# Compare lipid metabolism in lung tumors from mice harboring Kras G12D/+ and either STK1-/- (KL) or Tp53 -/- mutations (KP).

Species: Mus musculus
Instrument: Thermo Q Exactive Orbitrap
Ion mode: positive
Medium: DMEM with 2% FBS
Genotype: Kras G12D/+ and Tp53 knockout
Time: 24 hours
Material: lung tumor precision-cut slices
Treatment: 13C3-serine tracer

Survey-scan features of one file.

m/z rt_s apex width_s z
338.290 358 6.9e5 6 -
348.290 358 1.5e6 7 -
388.282 358 1.2e6 5 1
406.293 359 1.7e6 28 1
384.311 359 2.6e6 18 1
443.359 359 5.9e5 26 1
349.274 359 5.9e5 8 1
616.463 360 3.7e6 5 1
459.356 360 3.0e6 5 1
496.422 360 1.3e6 5 1
343.154 360 9.8e5 7 1
299.258 361 1.9e6 29 -
365.136 361 6.3e5 6 1
274.274 361 2.2e6 8 1
277.237 361 1.6e6 7 1
269.247 362 1.4e6 5 1
396.332 362 8.4e5 7 1
489.298 362 6.4e5 6 -
335.165 362 1.8e6 7 1
288.253 362 1.8e6 6 1
572.437 363 3.6e6 5 1
414.321 363 8.8e5 7 1
466.293 363 6.1e5 5 1
540.437 363 5.6e5 5 1
463.350 363 1.8e6 5 1
357.147 363 1.2e6 7 1
297.242 364 6.8e5 23 1
342.300 364 6.6e5 24 1
427.364 365 1.2e6 14 1
500.417 365 1.1e6 6 1
413.230 365 1.3e6 5 1
351.309 365 1.0e6 14 1
408.308 366 3.2e6 24 1
390.298 366 2.2e6 14 -
445.375 366 7.8e5 25 1
440.268 366 7.0e5 5 1
528.411 366 3.9e6 5 1
396.311 367 1.5e6 5 1
321.240 367 1.1e6 28 -
299.269 367 6.7e5 8 1
546.309 369 3.4e6 5 1
564.319 369 1.5e6 5 1
586.301 369 1.1e6 5 1
391.301 369 5.4e5 13 -
484.384 369 3.8e6 6 1
489.298 370 4.9e6 6 1
511.280 370 9.1e5 5 1
291.253 371 8.7e5 8 1
355.224 372 2.3e6 6 1
417.336 372 4.6e6 5 1
440.358 373 3.6e6 5 1
421.232 373 2.5e6 5 1
289.154 373 1.8e6 6 1
533.337 373 8.3e5 5 1
299.162 373 1.3e6 5 1
404.277 373 6.0e5 7 1
382.295 374 2.4e6 14 1
361.222 374 5.2e6 6 1
259.154 374 1.2e6 5 1
383.204 374 1.1e6 5 1
335.125 374 8.5e5 6 1
458.292 375 3.0e6 5 1
313.143 375 2.5e6 5 1
579.293 375 1.6e6 5 1
498.285 375 1.5e6 5 1
337.274 375 1.1e6 14 1
597.303 375 9.6e5 5 1
385.273 375 7.0e5 6 1
619.285 375 5.5e5 5 1
603.293 376 2.8e6 5 1
422.287 376 2.6e6 16 1
476.303 376 2.5e6 5 1
627.293 376 1.6e6 5 1
304.289 376 1.4e6 5 1
621.303 376 1.4e6 5 1
440.282 376 1.1e6 5 1
643.285 376 1.0e6 6 1
667.285 376 7.4e5 5 1
400.305 376 1.4e6 15 -
361.273 376 1.1e6 6 1
645.303 376 8.0e5 5 1
718.531 377 1.0e6 5 1
440.337 377 7.9e5 7 -
396.332 377 2.7e6 5 1
492.308 377 9.2e5 6 1
546.283 377 8.9e5 6 1
339.157 377 7.8e5 6 1
330.264 377 6.9e5 6 1
438.378 377 6.1e5 5 1
350.326 377 5.7e5 5 1
474.309 378 7.3e5 5 1
399.394 378 6.1e5 4 1
301.141 378 3.2e6 6 1
281.247 378 1.2e6 10 1
490.290 378 9.3e5 5 1
273.185 379 3.5e6 6 1
305.247 379 1.0e6 6 1
339.289 379 1.5e6 6 1
674.505 380 2.0e6 6 1
371.164 380 6.5e5 4 1
455.384 381 6.2e5 5 1
335.279 381 1.9e6 5 1
349.181 382 1.6e6 7 1
352.306 382 1.4e6 5 -
539.277 382 9.9e5 5 1
509.287 382 8.6e5 5 1
579.269 382 6.4e5 5 1
491.277 382 6.3e5 5 1
630.478 382 3.1e6 5 1
340.284 382 9.5e5 14 1
557.287 382 8.5e5 5 1
430.375 382 7.1e5 6 1
344.225 382 6.5e5 6 1
610.371 383 7.9e5 5 1
409.282 383 6.2e5 7 -
256.300 383 5.8e5 16 1
530.288 384 8.3e5 5 1
512.277 384 5.6e5 5 1
348.290 384 5.8e6 6 1
443.359 384 1.0e6 6 1
406.293 385 1.5e6 7 1
586.452 385 3.7e6 6 1
308.279 386 7.6e5 6 1
291.253 387 2.6e6 6 1
446.326 387 5.6e5 6 1
416.337 387 4.9e6 6 1
355.284 387 7.5e5 32 1
542.324 387 6.5e5 5 -
390.298 388 1.2e6 11 1
461.370 388 7.8e5 9 1
490.290 388 4.9e6 5 1
299.306 388 1.2e6 9 -
424.303 388 8.9e5 11 1
427.364 388 6.0e5 9 1
368.316 389 4.3e6 10 1
655.316 389 1.3e6 5 1
542.426 389 3.7e6 5 1
573.303 389 3.0e6 5 1
595.285 390 2.1e6 5 1
443.340 390 7.5e5 5 1
354.336 391 3.7e6 5 1
276.290 391 2.5e6 5 1
356.246 391 1.3e6 5 1
336.326 391 1.2e6 6 1
281.245 391 1.1e6 5 -
431.395 391 9.7e5 5 1
678.478 391 6.2e5 6 1
394.329 391 3.9e6 5 1
383.184 391 6.8e5 6 1
498.282 392 9.4e5 5 1
638.403 392 7.0e5 6 1
426.261 392 7.0e5 5 1
356.279 393 5.5e5 5 1
498.400 393 3.5e6 5 1
524.298 393 1.3e6 6 1
634.452 395 6.8e5 6 1
542.324 395 1.7e6 5 1
628.499 395 5.8e5 5 1
298.274 396 9.0e5 12 1
429.380 396 4.1e6 20 1
507.269 396 1.6e6 5 1
584.473 396 1.2e6 5 1
427.210 396 6.2e5 5 -
303.289 397 4.1e6 5 1
485.287 397 2.7e6 5 1
320.316 397 2.6e6 5 1
383.246 397 2.6e6 5 1
467.277 397 2.6e6 5 1
405.228 397 1.4e6 5 1
400.272 397 1.4e6 5 1
335.294 397 1.3e6 18 1
449.266 397 1.0e6 5 1
325.271 397 5.7e5 5 1
454.374 398 3.3e6 5 1
540.447 398 2.1e6 5 1
408.287 398 9.4e5 19 1
620.404 398 8.0e5 5 1
496.420 398 3.3e6 5 1
576.377 398 1.2e6 5 1
433.331 398 7.2e5 10 1
364.342 399 4.6e6 5 1
347.315 399 3.9e6 5 1
449.254 399 1.6e6 4 1
590.426 399 8.4e5 6 1
258.206 399 7.8e5 6 1
457.350 399 7.4e5 5 1
488.325 399 5.4e6 5 1
444.299 399 3.8e6 5 1
408.368 399 3.5e6 5 1
452.394 399 3.5e6 5 1
532.351 399 3.2e6 5 1
391.342 399 1.7e6 5 1
493.281 399 9.0e5 5 1
262.193 399 8.3e5 5 1
469.400 399 5.7e5 5 1
369.125 399 5.5e5 5 1
457.363 399 5.5e5 5 1
386.326 400 1.5e6 7 1
268.263 400 1.0e6 7 1
351.298 400 9.5e5 6 -
500.277 400 2.2e6 5 1
581.308 401 1.5e6 5 1
599.319 401 8.5e5 5 1
621.301 401 5.5e5 5 1
487.355 401 3.6e6 5 1
655.316 401 7.0e5 5 1
482.324 402 1.5e6 6 1
358.241 402 5.4e5 7 1
410.347 402 2.6e6 5 1
334.310 402 1.7e6 15 1
363.196 402 8.6e5 8 1
524.298 403 2.9e6 6 1
422.287 403 7.9e5 6 -
385.178 403 6.1e5 8 1
546.400 403 9.7e5 6 1
361.222 403 6.1e5 5 1
688.520 403 5.4e5 5 1
403.232 404 2.9e6 5 1
329.159 404 1.2e6 5 1
517.329 404 1.1e6 6 1
354.336 404 4.7e6 5 1
324.290 404 3.7e6 13 1
442.352 404 1.7e6 6 -
431.395 404 1.4e6 5 1
308.295 404 9.4e5 13 1
600.350 404 7.7e5 5 1
336.326 404 7.1e5 6 1
516.306 405 5.3e6 6 1
666.434 405 2.2e6 5 1
280.263 405 9.4e5 6 1
397.331 405 8.9e5 13 1
443.359 406 1.2e6 7 1
406.293 406 1.8e6 6 1
644.494 406 7.9e5 6 1
349.294 407 2.7e6 6 1
445.308 407 1.2e6 6 1
366.321 407 1.2e6 6 1
511.303 408 7.8e5 5 1
493.293 408 6.6e5 5 -
281.247 408 6.0e5 6 1
452.277 409 2.8e6 7 1
502.374 409 9.2e5 7 1
313.321 409 2.9e6 14 -
471.379 409 2.3e6 5 1
493.361 409 1.4e6 5 1
559.324 410 1.4e6 5 1
530.427 410 1.0e6 5 1
312.290 410 7.6e5 6 1
542.322 410 3.2e6 6 1
314.324 411 6.2e5 13 -
332.321 411 1.9e6 7 -
600.468 411 1.3e6 5 1
590.322 411 5.8e5 5 -
568.340 412 4.7e6 5 1
592.350 412 3.1e6 5 1
566.322 412 1.9e6 6 1
614.332 412 1.8e6 5 1
482.324 413 5.2e6 5 1
509.337 413 3.0e6 6 1
322.295 413 7.3e5 6 1
458.347 413 6.9e5 7 -
504.306 413 6.7e5 5 1
305.268 413 1.7e6 5 1
486.349 413 8.9e5 6 -
539.312 414 1.2e6 6 1
556.442 415 1.8e6 5 1
478.293 415 4.9e6 5 1
500.275 415 7.6e5 5 1
526.293 417 4.5e6 6 1
524.275 417 2.1e6 5 1
548.275 417 6.6e5 5 1
467.290 417 9.5e5 5 1
611.499 417 7.1e5 13 -
361.274 417 5.6e5 6 1
410.266 418 9.8e5 5 1
311.294 418 2.6e6 6 1
348.274 418 1.8e6 5 1
475.339 418 6.5e5 4 1
310.310 419 7.4e5 11 -
417.336 419 6.7e5 6 1
512.416 420 2.3e6 5 1
493.361 420 1.4e6 6 1
504.334 420 5.3e6 5 1
486.324 420 5.1e6 5 1
471.379 420 4.2e6 5 1
332.321 420 2.2e6 5 1
526.316 420 2.2e6 6 1
468.313 420 2.0e6 5 1
530.427 420 1.3e6 5 1
406.308 420 1.2e6 9 1
261.242 420 1.1e6 5 1
590.321 421 1.9e6 6 1
558.295 421 6.0e5 5 1
566.322 422 5.2e6 6 1
447.347 422 1.7e6 5 1
505.350 422 9.9e5 5 1
422.288 424 5.7e5 17 -
427.364 425 4.5e6 10 1
468.389 425 3.0e6 5 1
601.334 425 7.6e5 5 1
341.305 425 2.3e6 6 1
333.278 425 1.7e6 9 -
500.274 425 1.3e6 7 1
406.271 425 1.1e6 9 1
422.324 426 3.0e6 7 1
351.289 426 1.5e6 8 1
525.278 426 1.0e6 7 -
570.355 426 6.3e5 5 1
548.274 426 1.6e6 6 1
405.263 426 6.7e5 6 -
524.274 427 3.7e6 7 -
526.313 428 9.5e5 6 -
534.295 428 1.1e6 6 1
508.339 428 7.7e5 9 1
307.333 430 4.0e6 10 1
289.323 430 3.3e6 10 1
424.363 430 3.2e6 5 1
300.290 431 2.9e6 9 1
450.358 431 1.3e6 6 1
699.371 431 7.1e5 7 1
546.355 432 1.4e6 5 1
385.346 432 6.4e5 4 1
282.279 433 2.8e6 9 1
438.394 433 1.2e6 5 1
402.357 433 2.6e6 8 1
476.275 433 1.3e6 4 1
404.292 433 5.5e5 11 1
313.273 434 1.7e6 8 1
338.305 434 6.9e5 7 1
658.510 434 5.6e5 5 1
580.361 435 1.9e6 6 1
421.340 435 1.3e6 5 1
398.363 435 6.3e5 6 -
329.247 435 5.5e5 5 1
351.229 435 2.8e6 4 1
384.347 435 1.3e6 6 -
381.336 435 9.5e5 7 1
648.384 435 5.4e5 6 1
594.376 436 6.0e6 6 1
380.337 436 2.1e6 5 1
411.287 436 1.2e6 5 1
580.493 436 1.1e6 7 1
620.486 436 7.5e5 6 1
296.295 436 6.9e5 5 1
660.468 436 6.2e5 5 1
645.298 436 5.6e5 4 1
623.316 436 4.0e6 4 1
376.318 436 2.2e6 9 1
363.310 436 2.1e6 5 1
353.324 436 6.8e5 10 1
565.313 436 5.7e5 5 1
341.305 437 2.5e6 5 1
258.279 437 1.7e6 8 1
570.355 437 1.5e6 5 1
413.385 437 1.2e6 9 1
417.336 437 7.4e5 5 1
403.320 438 1.7e6 5 1
548.295 438 6.5e5 8 1
608.392 438 6.2e5 7 1
304.321 438 5.8e5 5 1
614.483 439 7.9e5 5 1
555.388 439 2.4e6 7 1
529.323 439 1.5e6 7 1
284.331 439 7.8e5 18 1
444.368 440 3.4e6 8 1
515.313 440 1.0e6 5 -
600.325 440 7.3e5 7 -
594.308 440 6.1e5 6 1
534.295 441 3.9e6 7 1
322.274 441 8.7e5 6 -
478.329 441 7.8e5 6 -
528.308 442 1.6e6 5 1
583.504 442 7.4e5 9 1
546.355 443 2.6e6 6 1
336.312 443 1.1e6 4 1
565.493 443 7.8e5 5 1
544.337 443 1.8e6 6 -
327.229 443 9.0e5 5 -
570.457 443 8.3e5 5 1
605.486 443 5.7e5 6 1
319.284 444 2.4e6 5 1
315.174 444 1.9e6 6 1
342.300 444 7.8e5 8 1
448.339 444 7.0e5 7 1
676.416 444 6.4e5 7 1
338.305 444 5.5e5 6 1
319.299 445 4.8e6 6 1
513.318 445 9.7e5 5 1
331.320 445 6.0e5 5 1
309.349 445 4.0e6 13 1
413.385 445 3.1e6 6 1
302.305 445 7.8e5 10 -
495.309 445 7.4e5 4 -
475.297 446 2.6e6 5 1
436.282 446 1.3e6 5 1
285.242 446 1.3e6 8 1
392.292 446 6.9e5 7 1
476.275 446 5.0e6 7 1
492.324 446 1.1e6 5 1
325.235 447 5.6e5 5 1
